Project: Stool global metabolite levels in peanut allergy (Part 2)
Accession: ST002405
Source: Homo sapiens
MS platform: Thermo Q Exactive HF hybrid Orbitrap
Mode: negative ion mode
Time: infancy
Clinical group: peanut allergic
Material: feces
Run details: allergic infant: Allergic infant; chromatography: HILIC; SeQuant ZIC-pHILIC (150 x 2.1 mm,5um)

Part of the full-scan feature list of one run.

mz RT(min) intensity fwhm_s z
308.1253 7.96 8.4e4 14 -
117.0549 7.96 7.5e4 16 -
127.0394 7.96 7.4e4 10 -
425.1869 7.96 6.4e4 7 -
142.0503 7.96 6.0e4 7 -
105.0184 7.96 5.9e4 5 -
473.1132 7.96 5.8e4 10 -
278.1242 7.98 3.5e5 26 -
274.0932 7.98 3.3e5 15 -
327.1298 7.98 3.2e5 10 -
126.0189 7.98 3.0e5 5 -
100.9846 7.98 2.5e5 38 -
152.0308 7.98 2.4e5 15 -
279.0720 7.98 2.3e5 15 -
330.1669 7.98 2.2e5 39 -
461.1518 7.98 1.8e5 10 -
157.0613 7.98 1.4e5 14 -
335.1154 7.98 1.4e5 14 -
349.0928 7.98 1.4e5 14 -
132.0908 7.98 1.2e5 12 -
207.0876 7.98 1.1e5 12 -
211.5878 7.98 1.0e5 5 -
240.5547 7.98 1.0e5 7 -
261.0617 7.98 9.5e4 17 -
347.1096 7.98 8.7e4 9 -
171.1387 7.98 7.9e4 14 -
124.9870 7.98 7.7e4 9 -
546.2417 7.98 6.6e4 15 -
319.0652 7.98 6.5e4 15 -
178.0715 7.98 6.2e4 15 -
244.0495 7.98 5.8e4 14 -
178.0433 7.98 5.7e4 10 -
286.0935 7.98 5.6e4 10 -
152.0348 8.01 4.0e5 14 -
199.0973 8.01 3.8e5 17 -
335.1250 8.01 3.5e5 14 1
264.1105 8.01 2.9e5 21 1
99.0442 8.01 2.4e5 15 -
468.1361 8.01 2.0e5 17 1
87.0074 8.01 1.8e5 15 -
437.0972 8.01 1.3e5 10 -
442.1201 8.01 1.1e5 9 -
114.0551 8.01 9.8e4 12 -
310.0930 8.01 9.6e4 15 -
191.0194 8.01 9.3e4 22 -
343.2352 8.01 9.0e4 22 -
260.1043 8.01 6.6e4 16 -
233.1547 8.01 6.2e4 33 -
413.2037 8.01 6.2e4 26 -
184.0611 8.01 5.9e4 9 -
173.0927 8.04 4.1e5 22 -
163.0988 8.04 2.8e5 9 -
163.0238 8.04 2.8e5 12 -
289.1659 8.04 2.0e5 15 -
308.0989 8.04 1.3e5 12 -
115.0755 8.04 1.1e5 30 -
143.1019 8.04 1.0e5 24 -
131.0837 8.04 8.7e4 15 -
415.1835 8.04 8.0e4 22 -
437.1107 8.04 6.5e4 19 -
164.5793 8.04 5.7e4 10 -
124.9875 8.07 1.3e5 12 -
181.0863 8.07 9.6e4 10 -
264.0876 8.07 9.6e4 12 -
181.0055 8.10 4.0e5 8 -
171.0518 8.10 3.6e5 17 -
120.0495 8.10 3.5e5 16 -
138.0187 8.10 2.2e5 18 -
166.0537 8.10 2.1e5 23 -
429.1247 8.10 2.0e5 15 -
410.0944 8.10 1.6e5 14 -
143.0398 8.10 1.1e5 29 -
143.0580 8.10 1.1e5 16 -
332.0985 8.10 1.1e5 17 -
191.5339 8.10 1.1e5 10 -
98.0238 8.10 1.0e5 10 -
96.9689 8.10 9.5e4 12 -
439.2196 8.10 8.9e4 10 -
203.0558 8.10 7.8e4 16 -
260.1141 8.10 7.4e4 19 -
324.1088 8.10 7.2e4 12 -
114.9353 8.10 6.8e4 32 -
141.0023 8.10 5.7e4 12 -
413.1300 8.10 5.6e4 17 -
165.0764 8.13 2.3e5 19 -
121.0284 8.13 2.1e5 20 -
403.1838 8.13 9.7e4 25 -
516.1584 8.13 8.3e4 13 -
345.1191 8.13 6.6e4 16 -
102.0548 8.13 6.0e4 10 -
365.1562 8.16 4.1e5 18 -
176.0017 8.16 4.0e5 14 -
288.1088 8.16 3.9e5 14 -
160.0610 8.16 2.4e5 35 -
243.0622 8.16 2.1e5 22 -
405.0708 8.16 1.5e5 12 -
363.1086 8.16 1.3e5 7 -
126.9044 8.16 1.2e5 14 -
238.0725 8.16 1.2e5 18 -
230.1027 8.16 1.1e5 18 -
291.0892 8.16 8.7e4 13 -
365.1692 8.16 8.4e4 12 -
383.1196 8.16 8.2e4 22 -
305.0178 8.16 7.9e4 10 -
135.0726 8.16 7.9e4 12 -
121.0446 8.16 7.4e4 17 -
140.0098 8.16 6.3e4 6 -
101.0234 8.18 4.2e5 14 -
375.1410 8.18 3.7e5 15 1
267.0983 8.18 2.9e5 30 -
137.0600 8.18 2.9e5 10 -
138.0190 8.18 2.8e5 8 -
91.0390 8.18 2.4e5 17 -
206.0488 8.18 2.4e5 12 -
393.0851 8.18 2.3e5 12 -
148.0751 8.18 2.0e5 9 -
119.0571 8.18 2.0e5 9 -
116.0709 8.18 2.0e5 25 -
198.5744 8.18 1.4e5 10 -
439.1728 8.18 1.3e5 14 -
203.0323 8.18 9.0e4 9 -
129.0185 8.18 8.9e4 10 -
203.1337 8.18 8.3e4 21 -
157.5714 8.18 7.6e4 10 -
109.0286 8.18 7.5e4 18 -
255.1041 8.18 7.4e4 19 -
422.0990 8.18 7.3e4 12 -
211.0722 8.18 7.1e4 20 -
264.9011 8.18 6.9e4 13 -
159.1129 8.18 6.4e4 9 -
87.0077 8.21 3.7e5 24 -
186.5636 8.21 3.2e5 16 -
392.1677 8.21 3.1e5 20 1
181.0926 8.21 3.0e5 18 1
553.1026 8.21 2.5e5 15 -
148.0103 8.21 2.3e5 10 -
423.0954 8.21 1.6e5 38 -
312.1091 8.21 1.5e5 21 -
286.1048 8.21 1.5e5 19 -
374.1358 8.21 1.4e5 20 -
238.0719 8.21 1.4e5 17 -
232.0725 8.21 1.3e5 19 -
230.1039 8.21 1.2e5 8 -
107.0492 8.21 1.2e5 12 -
265.0121 8.21 1.1e5 10 -
413.1679 8.21 1.1e5 16 -
225.0767 8.21 1.1e5 10 -
256.0938 8.21 8.7e4 15 -
94.0287 8.21 8.4e4 13 -
275.0771 8.21 7.9e4 12 -
287.1362 8.21 7.6e4 25 -
244.0458 8.21 6.3e4 16 -
96.2261 8.21 6.2e4 18 -
203.0671 8.24 2.7e5 13 -
223.0456 8.24 2.5e5 42 -
119.0106 8.24 2.3e5 15 -
277.0735 8.24 2.2e5 15 -
175.0607 8.24 2.2e5 18 -
293.0879 8.24 2.1e5 24 -
447.1144 8.24 1.9e5 13 -
187.0657 8.24 1.6e5 19 -
225.0641 8.24 1.5e5 15 -
427.1088 8.24 1.4e5 20 -
187.0243 8.24 1.3e5 14 -
188.0558 8.24 1.1e5 7 -
343.0591 8.24 1.1e5 18 -
88.0391 8.24 1.0e5 15 -
127.0393 8.24 9.3e4 20 -
469.1319 8.24 8.5e4 10 -
366.1596 8.24 8.2e4 7 -
135.0161 8.24 7.9e4 13 -
392.0888 8.24 7.4e4 7 -
345.1300 8.24 6.0e4 13 -
101.0234 8.27 3.9e5 23 -
259.1300 8.27 3.0e5 18 -
455.1040 8.27 1.9e5 13 -
93.0334 8.27 1.7e5 39 -
273.0882 8.27 1.5e5 18 -
173.0087 8.27 1.4e5 16 -
85.0283 8.27 1.2e5 29 -
187.0606 8.27 1.2e5 12 -
145.0500 8.27 1.1e5 27 -
266.1397 8.27 1.0e5 15 -
247.0633 8.27 9.6e4 12 -
422.1784 8.27 9.3e4 13 -
291.0719 8.27 9.0e4 22 -
283.2641 8.27 8.9e4 34 -
171.5689 8.27 8.5e4 8 -
249.0077 8.27 6.6e4 8 -
112.9872 8.29 2.7e5 7 -
264.0368 8.29 1.5e5 10 -
266.0827 8.29 1.4e5 21 -
389.1566 8.29 1.3e5 20 -
336.0657 8.29 1.1e5 17 -
88.0395 8.29 8.9e4 24 -
102.0552 8.29 7.2e4 10 -
121.9801 8.29 6.4e4 11 -
255.2330 8.32 1.3e5 32 -
203.0306 8.32 1.2e5 14 -
451.0864 8.32 1.2e5 9 -
211.5880 8.32 8.4e4 17 -
216.0987 8.32 8.1e4 20 -
239.0596 8.32 7.6e4 13 -
89.0082 8.32 7.6e4 27 -
473.1148 8.32 5.9e4 9 -
235.1703 8.32 5.7e4 14 -
185.0927 8.35 2.9e5 59 -
211.5100 8.35 2.0e5 20 2
259.0724 8.35 1.7e5 17 -
344.1827 8.35 1.5e5 21 -
249.0616 8.35 1.3e5 14 -
233.0667 8.35 1.2e5 16 -
342.1306 8.35 9.5e4 14 -
362.1461 8.35 8.9e4 23 -
165.0553 8.35 8.4e4 16 -
150.0479 8.35 7.8e4 14 -
485.1145 8.35 6.5e4 11 -
125.0348 8.35 6.2e4 15 -
308.1349 8.35 6.1e4 14 -
217.0718 8.35 6.0e4 13 -
480.1471 8.35 5.9e4 12 -
216.1068 8.35 5.9e4 41 -
129.0550 8.35 5.7e4 25 -
513.1100 8.38 3.9e5 22 -
155.0456 8.38 3.2e5 6 -
277.0563 8.38 2.5e5 18 -
144.9748 8.38 2.2e5 82 -
219.0507 8.38 2.1e5 18 -
235.0722 8.38 1.9e5 19 -
137.1039 8.38 1.2e5 10 -
137.5500 8.38 7.6e4 18 -
172.5768 8.38 7.4e4 13 -
260.1251 8.38 7.3e4 9 -
245.0664 8.38 6.8e4 6 -
256.0826 8.38 6.7e4 14 -
170.0453 8.38 5.6e4 21 -
256.0512 8.40 4.2e5 18 2
445.1199 8.40 1.9e5 11 -
151.0392 8.40 1.9e5 24 -
217.1080 8.40 1.7e5 13 -
196.0723 8.40 1.6e5 17 -
325.1142 8.40 1.3e5 17 -
179.0997 8.40 9.6e4 14 -
295.1035 8.40 8.9e4 12 -
90.0265 8.40 7.9e4 14 -
210.0882 8.40 7.3e4 24 -
89.0385 8.40 7.0e4 39 -
95.9790 8.40 6.3e4 30 -
201.1240 8.40 6.0e4 13 -
305.0812 8.40 5.7e4 12 -
276.1088 8.42 3.8e5 15 1
486.1466 8.42 1.5e5 15 -
337.0947 8.42 1.3e5 13 -
143.0456 8.42 1.1e5 15 -
294.1097 8.42 8.4e4 21 -
236.0650 8.42 8.2e4 17 -
356.1824 8.42 7.7e4 25 -
155.0457 8.44 2.8e5 8 -
113.0349 8.44 1.5e5 14 -
95.9793 8.44 7.7e4 18 -
328.1512 8.44 6.6e4 21 -
121.0498 8.44 6.3e4 12 -
72.9920 8.44 6.2e4 19 -
396.1511 8.46 3.5e5 20 -
103.0392 8.46 1.3e5 11 -
143.1072 8.46 1.1e5 27 -
199.0609 8.46 1.1e5 21 -
400.1461 8.46 6.0e4 15 -
372.1412 8.46 5.7e4 13 -
300.1200 8.46 5.6e4 32 -
115.0392 8.46 5.6e4 19 -
233.0777 8.46 5.6e4 15 -
159.0294 8.48 1.2e5 11 -
99.0078 8.48 6.7e4 12 -
131.0342 8.50 3.5e5 54 -
113.0236 8.50 2.9e5 42 -
171.0659 8.50 2.5e5 14 -
417.0898 8.50 1.3e5 13 -
350.1092 8.50 1.3e5 15 -
143.0457 8.50 1.1e5 9 -
85.0286 8.50 8.0e4 6 -
161.0086 8.52 2.8e5 15 -
193.0350 8.52 2.3e5 23 -
261.0617 8.52 2.2e5 15 1
293.1143 8.52 1.9e5 28 -
514.1130 8.52 1.2e5 17 -
113.0350 8.52 1.0e5 15 -
121.0500 8.52 1.0e5 16 -
93.0335 8.52 9.8e4 14 -
253.0719 8.52 8.8e4 11 -
100.0392 8.52 7.8e4 13 -
234.0366 8.52 6.3e4 19 -
185.5665 8.52 6.2e4 12 -
91.0390 8.55 2.7e5 45 -
189.0766 8.55 2.4e5 18 -
390.1519 8.55 1.7e5 35 -
287.0770 8.55 1.3e5 22 -
341.1215 8.55 1.1e5 13 -
331.0896 8.55 1.1e5 12 -
235.0083 8.55 9.4e4 14 -
292.1666 8.55 8.9e4 19 -
283.0782 8.55 8.8e4 15 -
217.0286 8.55 7.7e4 11 -
320.1460 8.55 7.7e4 18 -
367.1003 8.55 6.3e4 9 -
359.1461 8.58 1.8e5 20 -
253.0929 8.58 1.4e5 15 -
157.1229 8.58 1.4e5 35 -
359.6616 8.58 9.8e4 21 2
253.0829 8.58 8.5e4 13 -
149.0783 8.58 6.4e4 16 -
151.0592 8.60 3.4e5 13 -
150.9927 8.60 2.2e5 8 -
137.0602 8.60 2.0e5 16 -
172.0974 8.60 1.2e5 15 -
143.1072 8.60 1.1e5 14 -
307.0843 8.60 9.6e4 34 -
323.0303 8.60 7.6e4 11 -
96.9689 8.60 6.8e4 31 -
242.0782 8.63 3.2e5 33 1
152.0226 8.63 2.4e5 17 -
223.5739 8.63 1.8e5 17 2
173.0077 8.63 1.7e5 14 -
303.0596 8.63 1.5e5 13 -
234.0981 8.63 1.4e5 28 -
299.0632 8.63 1.3e5 13 -
247.1186 8.63 1.2e5 14 -
222.0981 8.63 1.2e5 20 -
216.0877 8.63 1.0e5 25 -
214.0216 8.63 8.7e4 13 -
145.0137 8.63 8.6e4 13 -
115.0756 8.63 8.1e4 34 -
217.0351 8.63 6.9e4 13 -
333.0763 8.63 6.3e4 16 -
275.1248 8.63 5.7e4 31 -
221.0664 8.66 4.2e5 19 1
187.0972 8.66 3.7e5 13 1
150.9915 8.66 3.2e5 20 -
93.0441 8.66 1.9e5 10 -
149.0774 8.66 8.2e4 15 -
180.0524 8.66 8.0e4 13 -
545.1360 8.66 8.0e4 22 -
100.0396 8.66 7.7e4 16 -
240.0623 8.66 7.6e4 17 -
381.1165 8.66 7.5e4 10 -
371.1314 8.66 7.2e4 14 -
149.0117 8.66 6.9e4 25 -
166.0340 8.66 6.5e4 16 -
301.0791 8.66 6.3e4 15 -
265.0940 8.69 2.3e5 16 -
273.1093 8.69 1.8e5 16 1
135.0445 8.69 1.7e5 14 -
329.2195 8.69 9.8e4 43 -
343.0532 8.69 6.1e4 13 -
151.0584 8.72 2.6e5 17 -
101.0235 8.72 2.4e5 17 -
111.0192 8.72 2.1e5 31 -
223.0821 8.72 8.9e4 29 -
243.0622 8.74 3.8e5 19 1
90.9703 8.74 2.0e5 24 -
172.0977 8.74 6.8e4 9 -
128.0460 8.74 6.4e4 13 -
244.0827 8.76 2.1e5 17 -
323.0620 8.76 2.0e5 16 -
233.0300 8.76 1.6e5 13 -
385.1730 8.76 1.3e5 17 1
401.0952 8.76 9.4e4 13 -
125.0349 8.76 8.4e4 8 -
342.1307 8.76 6.4e4 19 -
232.0826 8.76 5.6e4 28 -
239.0924 8.79 1.7e5 17 -
204.0874 8.79 1.2e5 29 -
236.0775 8.79 8.8e4 15 -
145.0500 8.79 8.6e4 68 -
170.5613 8.79 7.1e4 13 -
207.0876 8.79 5.7e4 15 -
179.0347 8.82 2.8e5 22 -
360.1200 8.82 1.4e5 16 -
140.0346 8.82 1.3e5 11 -
98.0363 8.82 1.1e5 12 -
293.0514 8.82 9.7e4 19 -
248.0774 8.82 7.2e4 38 -
116.0347 8.82 6.8e4 12 -
205.0714 8.84 4.0e5 15 1
274.9868 8.84 3.9e5 45 -
165.0764 8.84 3.6e5 18 -
179.5559 8.84 2.3e5 13 -
197.0815 8.84 1.9e5 13 -
293.0337 8.84 1.7e5 20 -
323.1360 8.84 1.1e5 13 -
363.1199 8.84 8.5e4 13 -
190.0718 8.84 8.0e4 11 -
145.0138 8.84 7.8e4 13 -
124.9872 8.84 7.6e4 16 -
150.0553 8.84 6.4e4 21 -
101.0598 8.84 5.9e4 26 -
279.0987 8.87 3.1e5 19 1
219.5341 8.87 2.7e5 18 2
230.0669 8.87 1.7e5 34 1
294.0844 8.87 7.6e4 29 -
